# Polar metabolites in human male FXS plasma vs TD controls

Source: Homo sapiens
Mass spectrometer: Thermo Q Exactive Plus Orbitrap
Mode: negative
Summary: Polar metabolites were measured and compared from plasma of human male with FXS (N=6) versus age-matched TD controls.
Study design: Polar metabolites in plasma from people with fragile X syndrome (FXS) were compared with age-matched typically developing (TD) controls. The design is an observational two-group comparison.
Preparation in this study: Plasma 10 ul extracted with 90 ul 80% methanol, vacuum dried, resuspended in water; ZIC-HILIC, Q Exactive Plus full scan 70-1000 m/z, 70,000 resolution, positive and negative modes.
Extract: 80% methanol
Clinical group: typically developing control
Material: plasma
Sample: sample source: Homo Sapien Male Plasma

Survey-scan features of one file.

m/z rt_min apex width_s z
151.061 4.75 1.2e5 13 -
213.078 4.75 1.2e5 67 -
147.055 4.75 1.2e5 9 -
117.045 4.75 1.1e5 9 -
212.057 4.75 1.1e5 10 -
244.084 4.75 1.1e5 33 -
172.051 4.75 1.1e5 6 -
97.003 4.75 1.1e5 16 -
170.046 4.75 1.1e5 40 -
115.014 4.75 1.1e5 9 -
226.109 4.75 1.0e5 35 -
187.097 4.75 9.7e4 14 -
189.089 4.75 9.2e4 11 -
137.046 4.75 9.0e4 16 -
123.030 4.75 8.9e4 9 -
178.073 4.75 8.8e4 7 -
120.011 4.75 8.4e4 11 -
104.024 4.75 8.4e4 7 -
283.119 4.75 8.3e4 26 -
190.062 4.75 7.8e4 6 -
149.082 4.75 7.8e4 9 -
265.044 4.75 7.4e4 14 -
200.057 4.77 3.0e5 23 -
205.072 4.77 1.6e5 29 -
164.065 4.77 1.5e5 9 -
176.082 4.77 1.5e5 14 -
130.014 4.77 1.2e5 14 -
217.072 4.77 1.2e5 26 -
126.030 4.77 8.6e4 26 -
240.100 4.77 8.3e4 13 -
434.124 4.77 8.1e4 11 1
95.060 4.77 7.8e4 13 -
162.041 4.77 7.4e4 17 -
343.073 4.77 2.8e5 20 -
164.077 4.79 8.5e4 6 -
569.255 4.80 1.6e5 20 1
280.042 4.80 1.3e5 16 -
436.158 4.80 9.7e4 19 1
487.132 4.80 8.0e4 14 1
147.044 4.82 6.8e5 14 -
